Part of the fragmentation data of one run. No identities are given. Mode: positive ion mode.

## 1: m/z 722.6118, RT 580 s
high (>50%): 255.231
mid (10-50%): 227.201, 256.235
low (<10%): 241.215, 283.265, 720.535, 722.614

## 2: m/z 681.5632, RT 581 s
high (>50%): 681.562
mid (10-50%): 255.231
low (<10%): 125.060, 151.114, 167.111, 256.235, 263.163, 269.249, 283.265, 284.265, 327.234, 345.245, 399.215, 678.548

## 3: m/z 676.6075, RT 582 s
high (>50%): 255.232, 283.263
mid (10-50%): 256.235, 269.247, 284.267, 311.292, 363.214, 673.499, 674.512
low (<10%): 133.085, 241.216, 333.164, 347.218, 364.218

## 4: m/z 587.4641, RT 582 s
high (>50%): 331.224
mid (10-50%): 233.114, 261.146, 283.266, 332.228, 587.464
low (<10%): 163.111, 193.123, 255.233, 262.149, 277.176, 313.275, 373.238, 585.439

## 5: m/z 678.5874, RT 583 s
high (>50%): 255.232
mid (10-50%): 256.236, 283.263
low (<10%): 133.087, 227.201, 241.216, 269.246, 284.270, 363.215, 675.514, 676.514

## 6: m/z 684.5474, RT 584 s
high (>50%): 684.548
mid (10-50%): 151.112, 207.141, 345.242, 347.220, 403.249, 431.277, 432.279, 681.564, 682.571
low (<10%): 175.132, 385.233, 399.215, 401.228

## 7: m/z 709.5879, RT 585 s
high (>50%): 709.593
mid (10-50%): 209.118, 223.134, 361.237, 401.229, 707.576
low (<10%): 153.093, 167.109, 251.129, 251.166, 267.158, 279.162, 283.262, 431.280

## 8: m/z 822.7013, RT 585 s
high (>50%): 283.263
mid (10-50%): 255.230, 269.246, 284.266, 311.294
low (<10%): 117.091, 133.086, 270.252, 285.269, 297.277, 312.298, 819.618, 820.604, 822.699

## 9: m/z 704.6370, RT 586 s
high (>50%): 283.263
mid (10-50%): 267.232, 281.247, 282.251, 284.267, 309.279, 311.292, 312.298, 361.234, 362.237, 377.229, 701.554, 702.539
low (<10%): 310.282

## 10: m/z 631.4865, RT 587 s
high (>50%): 255.231, 347.219, 631.487
mid (10-50%): 227.200, 233.074, 256.233, 263.165, 283.264, 309.281, 319.188, 345.236, 348.221, 561.447, 629.485

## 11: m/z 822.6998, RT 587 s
high (>50%): 255.232
mid (10-50%): 256.234, 269.247, 283.264, 284.264, 311.294
low (<10%): 133.089, 177.112, 227.200, 239.124, 241.214, 270.250, 271.267, 312.299

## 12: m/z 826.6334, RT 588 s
high (>50%): 255.232
mid (10-50%): 227.200, 256.235, 269.250, 283.266
low (<10%): 241.217, 242.224, 270.250, 271.234, 431.277, 513.314, 543.365, 823.597, 824.671

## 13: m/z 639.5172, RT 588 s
high (>50%): 639.518
mid (10-50%): 637.539
low (<10%): 121.103, 151.113, 173.136, 227.198, 255.234, 283.265, 284.269, 301.176, 330.213, 485.392, 636.533, 637.452

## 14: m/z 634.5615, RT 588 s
high (>50%): 255.232, 347.219
mid (10-50%): 227.201, 256.237, 283.263, 348.224, 632.498
low (<10%): 228.204, 241.215, 269.246, 284.269, 319.191, 349.226, 631.489

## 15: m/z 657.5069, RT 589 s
high (>50%): 317.173
mid (10-50%): 318.176, 347.219, 361.235, 657.506
low (<10%): 151.111, 284.270, 309.277, 319.180, 345.201, 373.238, 587.465, 588.474, 655.500

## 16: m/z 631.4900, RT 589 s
high (>50%): 347.221
mid (10-50%): 255.234, 283.263, 348.225, 631.491
low (<10%): 227.202, 256.237, 269.247, 319.189, 345.243, 349.226

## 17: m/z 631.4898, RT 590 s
high (>50%): 347.221
mid (10-50%): 255.234, 283.263, 348.223, 631.490
low (<10%): 209.077, 319.188, 345.240, 412.363

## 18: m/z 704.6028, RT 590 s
high (>50%): 281.249
mid (10-50%): 253.218, 267.234, 282.250, 309.278, 361.199, 361.235, 391.245, 392.247, 701.532, 702.552
low (<10%): 219.210, 283.260, 377.231

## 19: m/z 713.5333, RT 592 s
high (>50%): 401.229, 713.529
mid (10-50%): 402.232, 431.276, 587.464
low (<10%): 135.119, 151.112, 193.122, 209.130, 361.233, 363.246, 403.237, 588.464, 711.522

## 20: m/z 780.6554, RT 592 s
high (>50%): 255.231, 283.263
mid (10-50%): 227.201, 256.235, 269.248, 270.250, 284.266, 311.296, 778.679
low (<10%): 207.139, 241.215, 312.297, 776.554, 780.647

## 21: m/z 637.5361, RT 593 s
high (>50%): 637.535
low (<10%): 149.084, 263.161, 264.853, 283.260, 284.272, 285.268, 299.161, 309.278, 348.224, 357.244, 361.230, 375.259, 635.499

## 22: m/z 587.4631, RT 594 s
high (>50%): 255.231
mid (10-50%): 227.200, 235.131, 241.218, 275.162, 585.450, 587.462
low (<10%): 123.081, 226.952, 256.238, 269.247, 283.267, 377.217, 584.455

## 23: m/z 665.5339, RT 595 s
high (>50%): 665.537
mid (10-50%): 311.296, 663.551
low (<10%): 99.042, 147.121, 149.095, 165.088, 167.105, 255.119, 281.255, 309.283, 385.231, 407.370, 663.428

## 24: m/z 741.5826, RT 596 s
high (>50%): 741.586
mid (10-50%): 269.253, 401.234, 429.264
low (<10%): 87.067, 255.229, 256.228, 430.273, 431.272, 459.273, 576.475, 739.398, 739.565, 739.606

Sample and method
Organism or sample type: Homo sapiens
MS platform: maXis
Method: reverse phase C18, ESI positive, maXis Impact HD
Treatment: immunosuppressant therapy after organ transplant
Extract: methanol 100%
Side: Left
Clinical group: transplant recipients, chronic illness
Time: clinic visit
Material: face skin swab
Data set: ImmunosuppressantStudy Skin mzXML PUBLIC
